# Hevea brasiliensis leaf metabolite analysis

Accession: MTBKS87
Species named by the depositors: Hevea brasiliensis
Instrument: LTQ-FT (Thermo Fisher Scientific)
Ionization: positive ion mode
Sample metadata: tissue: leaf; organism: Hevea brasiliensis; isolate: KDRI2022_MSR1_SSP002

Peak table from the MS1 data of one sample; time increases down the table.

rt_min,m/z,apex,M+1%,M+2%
52.12,809.409,4.6e3,93,-
52.29,304.641,2.1e4,29,-
52.29,304.634,1.8e4,-,-
52.29,203.096,5.5e3,47,-
52.33,203.091,6.7e3,-,-
52.33,1101.667,4.2e3,-,-
52.33,405.188,4.0e3,-,-
52.46,570.326,6.6e3,-,-
52.46,626.280,6.0e3,-,-
52.46,269.805,5.4e3,-,-
52.46,359.741,4.8e3,-,-
52.46,359.734,4.2e3,-,-
52.46,405.698,3.9e3,-,-
52.50,203.091,4.7e3,-,-
52.54,833.401,3.9e3,-,-
52.67,203.425,3.7e3,-,-
52.71,405.208,1.3e4,38,-
52.71,405.459,1.2e4,-,-
52.71,405.196,1.1e4,37,-
52.71,305.136,9.9e3,-,-
52.71,309.998,7.4e3,-,-
52.74,304.642,2.1e4,51,-
52.74,304.635,1.8e4,37,-
52.74,405.447,9.9e3,-,-
52.74,203.096,4.4e3,-,-
52.90,397.213,1.8e4,22,-
52.90,405.209,9.5e3,-,-
52.90,832.399,9.2e3,-,-
52.90,203.091,6.5e3,-,-
52.90,308.001,6.0e3,-,-
52.90,203.097,4.6e3,-,-
53.60,810.402,1.1e4,38,-
53.60,821.407,7.7e3,-,-
53.60,810.374,7.3e3,88,-
54.14,821.911,4.0e3,-,-
54.61,810.401,1.1e4,-,-
54.61,810.373,7.1e3,79,-
56.11,810.373,2.5e4,90,-
56.11,1102.700,1.4e4,38,-
56.11,821.407,1.3e4,70,-
56.11,304.641,8.2e3,57,-
56.11,405.208,7.6e3,-,-
56.11,304.634,7.3e3,-,-
56.11,397.212,6.8e3,-,-
56.11,405.197,6.4e3,29,-
56.11,405.459,6.0e3,-,-
56.11,405.447,5.4e3,-,-
56.11,309.998,5.0e3,-,-
56.11,829.392,4.7e3,101,-
56.11,405.204,4.2e3,-,-
56.54,810.875,9.0e3,15,-
56.54,304.642,3.8e3,-,-
